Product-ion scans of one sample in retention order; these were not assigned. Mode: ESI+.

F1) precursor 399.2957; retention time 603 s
397.2813 4
399.2952 100

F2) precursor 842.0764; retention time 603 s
99.0764 21
117.0866 63
157.0989 46
157.1169 31
175.1280 60
186.1186 57
215.1383 24
233.1679 40
313.1886 25
331.2008 24
389.2380 73
447.2782 100
448.2812 23
505.3162 89
506.3201 21
563.3569 97
564.3596 32
621.3958 85
622.4000 32
679.4360 98
680.4416 34
737.4743 68
738.4794 32
795.5142 58
796.5214 30
838.2097 35
838.5386 27

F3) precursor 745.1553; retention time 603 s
117.0880 1
262.2472 7
263.2484 1
380.2354 1
389.2360 1
409.2545 2
438.2708 1
467.2956 2
496.3151 1
525.3326 2
544.4941 2
554.3603 1
562.4980 2
725.4763 1
726.7953 1
727.4663 1
729.2247 1
737.4763 1
741.4704 11
741.5560 2
741.8015 18
742.1367 16
742.4091 1
742.4764 9
742.5510 1
742.5861 2
742.8037 4
742.9383 1
743.3878 1
743.4680 4
743.5673 2
745.1553 100

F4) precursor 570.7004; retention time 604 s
164.9149 1
389.2401 1
447.2778 1
505.3188 1
570.7000 100

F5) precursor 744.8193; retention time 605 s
250.2442 2
262.2443 9
263.2479 3
380.2332 2
389.2369 1
409.2491 2
409.7620 2
438.2722 2
447.2713 1
467.2912 2
467.7997 1
544.4923 3
554.3607 1
562.4990 2
621.3930 1
724.5404 1
725.8054 1
727.1273 2
727.4554 2
741.2142 2
741.4684 16
741.5869 2
741.8026 25
742.1358 14
742.4792 9
742.5510 3
742.8123 3
743.1500 2
744.8218 100

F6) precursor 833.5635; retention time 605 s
115.0723 2
117.0872 9
157.0997 6
175.1277 5
186.1186 6
233.1680 4
313.1897 2
331.1954 4
389.2388 8
390.2454 3
447.2778 13
448.2814 3
505.3172 11
506.3199 3
563.3592 11
564.3563 3
621.3959 8
622.4024 4
679.4421 9
680.4404 5
697.4620 6
698.4615 2
737.4784 8
738.4752 3
764.5375 7
765.5573 2
795.5262 6
796.5303 2
808.5328 2
829.5308 29
830.0346 100
830.5378 61
831.0386 24
831.5348 10
831.7689 3
832.0303 5

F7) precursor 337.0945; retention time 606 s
335.1727 11
337.0948 100

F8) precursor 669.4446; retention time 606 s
115.1092 1
173.1474 1
648.7514 1
649.0726 1
665.9380 1
666.1940 2
666.3463 1
666.4407 3
666.5189 2
666.6838 1
667.4113 2
667.4783 2
667.6392 1
667.7494 2
667.9103 3
669.4456 100

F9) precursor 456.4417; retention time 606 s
72.0793 5
95.0830 3
104.9881 12
109.0993 2
119.0039 12
187.0303 13
383.2772 3
397.2886 5
453.3221 5
453.4121 32
454.4135 19
456.4417 100

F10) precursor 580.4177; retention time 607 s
137.0553 2
142.9345 18
151.0701 2
160.9429 2
163.0361 2
164.9151 75
165.0503 5
166.9131 4
167.0627 4
174.1221 5
194.0756 27
195.0755 5
196.0868 2
267.1484 2
369.3371 2
380.2374 2
386.3669 15
387.3689 5
447.2787 3
457.3114 2
515.3561 2
533.4277 16
534.4307 8
535.4326 3
550.4164 3
551.4073 2
562.4074 9
563.4041 5
577.3130 2
577.4162 16
577.4796 8
578.4375 11
578.4827 18
580.4175 100

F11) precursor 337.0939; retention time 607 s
335.1714 13
337.0941 100

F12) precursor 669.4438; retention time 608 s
173.1494 1
665.4741 1
666.1822 1
666.4766 4
666.6871 1
666.9513 1
667.4231 2
667.4686 2
667.7579 1
667.9153 2
669.4453 100

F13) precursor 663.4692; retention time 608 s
128.0283 2
164.9142 1
334.2227 1
359.2462 1
403.2469 1
421.2542 11
422.2543 2
435.2692 1
439.2736 1
457.3100 3
458.3123 1
522.5165 1
530.4376 1
558.4363 1
559.4336 1
576.4409 11
577.4415 5
578.4523 1
594.4822 1
601.4778 1
645.4581 3
646.4605 2
659.9262 1
660.4583 2
660.5407 2
661.3799 1
661.4486 4
661.5504 1
661.8730 1
663.4692 100

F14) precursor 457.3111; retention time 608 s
95.0830 9
104.9889 64
109.0968 8
119.0031 9
123.1147 6
163.1446 5
187.0305 56
188.0339 30
189.0368 10
205.0402 6
397.2943 12
398.2953 11
454.3284 12
454.4142 20
455.2072 5
455.3264 12
455.4272 9
457.3112 100

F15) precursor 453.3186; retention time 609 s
72.0785 3
104.9885 4
109.0972 1
187.0307 100
188.0338 11
189.0360 1
205.0412 4
397.2889 1
450.3096 1
450.3953 15
451.2539 1
451.3418 1
451.3936 10
453.3191 15

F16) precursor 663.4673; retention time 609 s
128.0276 2
164.9165 1
173.1483 1
232.8977 1
309.2698 1
334.2236 2
335.2289 1
403.2395 1
421.2519 13
422.2571 2
423.2614 1
435.2688 1
439.2644 1
457.3106 5
458.3122 1
522.5108 1
558.4326 2
576.4396 12
577.4445 3
578.4389 1
594.4842 2
595.4908 1
601.4742 1
643.4508 1
645.4606 3
646.4645 1
659.9279 1
660.1776 1
660.4241 1
660.4756 1
660.5464 2
661.2960 1
661.4454 5
661.5437 2
663.4690 100

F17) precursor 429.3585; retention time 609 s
71.0831 3
81.0686 2
109.0973 5
121.0966 3
123.1144 2
135.0761 4
135.1117 4
137.0918 5
139.0693 4
149.0913 13
151.0715 3
163.1070 19
165.0858 100
166.0893 11
175.1072 8
177.0862 19
177.1214 3
187.1065 4
189.1230 3
191.1004 17
191.1347 3
201.1229 4
203.1023 3
205.1155 19
206.1208 3
219.1318 11
220.1359 2
233.1474 5
247.1607 3
261.1761 4
275.1933 3
289.2078 3
331.2477 2
401.3269 3
402.3332 3
429.3582 16

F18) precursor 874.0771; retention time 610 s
117.0859 1
186.1210 1
447.2825 1
505.3200 1
563.3554 1
621.3973 1
679.4351 1
737.4736 1
795.5166 1
844.5521 2
845.0566 2
845.5562 1
853.5531 1
871.5607 2
871.8926 2
872.2363 1
872.5649 3
874.0760 100

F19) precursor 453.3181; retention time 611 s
81.0678 2
104.9894 6
119.0036 1
187.0307 100
188.0339 8
189.0339 2
205.0389 7
397.2943 1
450.3517 2
450.3947 25
451.2035 1
451.2450 2
451.3951 17
453.3190 18

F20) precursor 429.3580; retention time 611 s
109.0972 9
135.0768 7
137.0903 11
139.0740 3
149.0914 19
149.1272 3
151.0706 4
158.9592 4
163.0720 3
163.1066 18
165.0863 100
166.0889 19
167.0670 3
173.1255 3
175.1049 9
176.0760 3
176.1087 3
177.0841 14
177.1209 4
179.1762 3
187.1064 4
190.0921 4
191.1005 23
192.1027 3
201.1205 6
205.1163 13
219.1312 8
233.1440 5
247.1631 4
261.1763 3
275.1926 3
289.2076 3
303.2298 3
414.3421 4
427.2831 4
429.3589 25

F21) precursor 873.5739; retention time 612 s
117.0869 1
186.1187 1
389.2375 1
447.2790 1
505.3185 1
563.3578 1
621.3943 1
679.4369 1
737.4708 1
795.5099 1
871.5591 1
871.8960 1
873.5735 100

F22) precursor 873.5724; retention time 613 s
117.0876 1
175.1270 1
186.1188 1
447.2781 1
505.3174 1
563.3575 1
621.3964 1
679.4342 1
737.4750 1
795.5160 1
871.5686 1
871.8972 1
873.5734 100

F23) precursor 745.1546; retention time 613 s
351.2183 1
380.2356 1
409.2554 1
438.2765 2
447.2711 1
467.2893 1
496.3126 2
496.8109 1
525.3336 1
554.3445 1
563.3613 1
621.4030 1
679.4501 1
726.6934 1
726.9457 1
729.2092 1
729.4710 1
737.4738 1
741.4706 1
741.5671 1
742.5649 1
743.4933 2
743.5431 1
745.1552 100

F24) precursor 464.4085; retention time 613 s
162.1206 1
461.3879 1
462.3936 9
464.4097 100

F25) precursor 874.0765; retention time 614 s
447.2790 1
505.3179 1
563.3564 1
621.3956 1
679.4374 1
737.4768 1
872.5641 1
874.0760 100

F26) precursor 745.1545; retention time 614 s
117.0861 1
175.1286 1
380.2387 1
389.2411 1
409.2534 2
438.2756 1
438.7755 1
447.2757 1
467.2931 2
496.3110 1
505.3162 1
525.3381 1
554.3557 1
563.3560 1
621.3927 1
679.4357 1
729.4668 1
737.4766 1
741.4634 1
742.4927 1
742.5838 1
743.1203 1
743.4731 2
743.5473 1
745.1551 100

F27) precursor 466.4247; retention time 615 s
162.1255 1
310.2467 1
463.3979 2
464.4105 94
466.4250 100

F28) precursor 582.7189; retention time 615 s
117.0888 20
142.9338 39
150.1254 10
157.0985 11
164.9155 100
166.9130 12
175.1280 15
233.1670 11
313.1882 12
331.1972 15
342.2102 12
351.2121 18
371.2271 13
380.2332 21
389.2404 54
390.2457 10
409.2534 37
409.7552 9
429.2730 14
438.2759 34
438.7736 14
447.2788 46
448.2815 10
467.2947 27
467.7971 20
496.3155 17
503.3053 10
505.3207 25
525.3333 15
554.3604 10
563.3635 15
579.4520 16
580.0317 22
580.3667 26
580.4431 20
580.6962 10

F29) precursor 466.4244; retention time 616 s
129.9829 1
463.3992 2
464.3362 3
464.4104 86
466.4251 100

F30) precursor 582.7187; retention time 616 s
117.0874 25
142.9340 39
157.0965 16
164.9152 100
175.1292 31
313.1890 19
322.1941 12
331.1990 13
342.2067 13
351.2107 19
371.2272 25
380.2333 56
380.7338 18
389.2383 63
400.2484 14
409.2547 54
409.7552 19
429.2690 14
438.2737 37
438.7751 31
447.2776 61
448.2779 14
467.2925 29
467.7954 18
468.2963 13
496.3116 14
505.3210 38
506.3260 13
525.3328 16
525.8278 13
563.3577 15
579.4349 19
580.0317 25
580.3647 29
580.4440 21
580.7028 21

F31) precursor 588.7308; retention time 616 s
117.0892 27
142.9331 26
175.1275 28
331.1986 42
380.2327 31
389.2372 100
409.2538 40
438.2781 36
447.2750 91
467.3003 35
467.7956 31
505.3184 66
506.3185 26
563.3574 72
586.4159 33
586.4930 37

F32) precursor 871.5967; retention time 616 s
99.0768 24
117.0872 65
157.0993 40
157.1155 36
175.1280 57
186.1179 44
215.1387 30
233.1680 30
244.1567 28
313.1862 19
389.2387 68
390.2398 18
447.2784 90
448.2842 22
505.3154 92
506.3224 31
563.3552 94
564.3611 35
621.3976 100
622.4005 36
679.4369 83
680.4408 32
737.4754 82
738.4778 34
795.5151 82
796.5199 26
853.5506 49
854.5587 22
868.2095 19
868.5507 35
869.5486 18

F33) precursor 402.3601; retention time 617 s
95.0811 11
107.0829 7
109.0967 8
119.0810 4
121.0965 13
123.1135 7
133.0974 6
135.1125 14
137.1288 3
140.1031 3
147.1142 8
148.1144 3
149.1286 8
151.1434 3
159.1131 5
161.1295 13
163.1441 4
175.1430 7
177.1511 3
187.1412 5
193.1869 3
201.1579 5
205.1888 4
207.2048 3
215.1734 6
229.1862 5
243.2000 3
247.2364 3
257.2186 3
259.2373 3
369.3401 20
370.3466 4
399.2928 21
400.2979 23
400.3412 16
402.3599 100

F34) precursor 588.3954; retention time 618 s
117.0870 47
142.9343 53
175.1274 33
305.1616 40
313.1925 35
331.1989 42
389.2411 74
409.2568 100
438.2730 45
447.2739 98
467.2939 33
505.3155 76
563.3519 66
585.4493 38
586.4479 49
586.4892 52

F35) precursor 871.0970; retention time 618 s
99.0773 31
115.0718 19
117.0873 72
157.1000 35
157.1160 38
175.1283 70
186.1182 47
215.1382 39
233.1665 32
244.1575 22
313.1864 23
331.2007 28
389.2373 70
447.2781 93
448.2786 23
505.3168 89
506.3195 22
563.3555 95
564.3607 34
621.3993 84
622.3970 31
679.4374 100
680.4421 39
737.4794 100
738.4797 34
795.5137 66
796.5201 31
853.5560 37
867.5568 18
868.5435 27
871.0922 21

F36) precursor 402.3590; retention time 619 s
95.0825 7
105.0658 4
107.0815 4
109.0959 8
111.1121 3
119.0805 4
121.0971 3
123.1123 5
133.0937 5
135.1120 4
137.1273 3
145.0965 4
147.1120 15
149.1281 9
151.1451 3
159.1137 3
161.1273 11
175.1441 5
176.1474 3
189.1575 3
193.1873 4
201.1553 3
203.1730 3
215.1726 6
229.1881 5
257.2170 3
261.2501 3
273.2465 7
337.0940 3
369.3390 14
399.2943 23
400.2963 29
400.3449 18
402.3595 100

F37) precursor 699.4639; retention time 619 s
287.1851 3
369.2339 1
373.2715 1
395.2504 2
417.2557 1
427.2404 10
428.2423 2
457.2501 3
458.2582 1
554.4353 2
555.4393 1
612.4376 1
613.4420 1
628.4185 2
634.5175 1
635.5192 1
637.4655 1
638.4709 1
651.4475 1
669.4544 30
670.3829 1
670.4608 12
671.4583 2
696.4371 2
696.4865 1
696.5632 2
696.7022 1
697.1102 1
697.4453 3
697.5688 2
697.6329 1
697.8100 1
699.4664 100

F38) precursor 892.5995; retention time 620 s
99.0771 33
115.0724 25
117.0873 83
157.0983 60
157.1180 63
175.1273 72
177.1131 23
186.1178 91
206.1331 28
215.1398 29
233.1670 54
244.1574 28
273.1791 19
313.1884 22
331.1989 28
389.2386 97
390.2415 18
445.2592 16
447.2763 100
448.2813 27
503.3096 23
505.3187 100
506.3249 20
563.3588 87
564.3600 24
619.3788 22
621.3943 74
622.3997 28
677.4174 15
679.4365 98
680.4355 26
737.4743 63
738.4816 29
795.5183 51
796.5181 31
853.5537 50

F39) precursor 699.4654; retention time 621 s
117.0866 1
173.1470 1
287.1886 4
373.2677 2
395.2528 2
414.2847 1
417.2113 2
419.2399 1
427.2390 9
428.2465 2
457.2493 5
554.4325 4
555.4401 1
564.4777 4
565.4791 1
628.4199 1
637.4675 2
669.4561 29
670.4604 14
671.4668 2
696.1927 2
696.4483 2
696.5681 3
696.6829 1
697.0961 1
697.2251 1
697.4515 4
697.5659 1
697.7814 1
699.4651 100

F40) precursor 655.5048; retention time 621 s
97.0997 7
106.0465 30
109.0986 9
137.1270 7
145.0577 43
149.1303 5
163.0665 9
233.2207 22
234.2211 5
251.2290 44
252.2325 12
254.2406 5
280.2548 70
281.2622 13
282.2309 7
298.2643 12
308.2501 74
309.2515 18
326.2585 27
337.0948 8
338.0945 11
395.2768 39
396.2830 9
413.2868 29
414.2918 7
414.3933 6
637.4844 7
638.4938 8
652.4756 13
652.5372 10
653.4164 84
653.4808 18
653.5529 8
653.7536 100
653.9214 7
655.5031 60

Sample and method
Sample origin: Homo sapiens
Instrument: impact
Sample: method: C18 reverse phase, positive ESI, Bruker Maxis Impact; extract: methanol-water (1:1); material: feces; clinical group: type 1 diabetes
Title: SEED Grants - - Fecal
Accession: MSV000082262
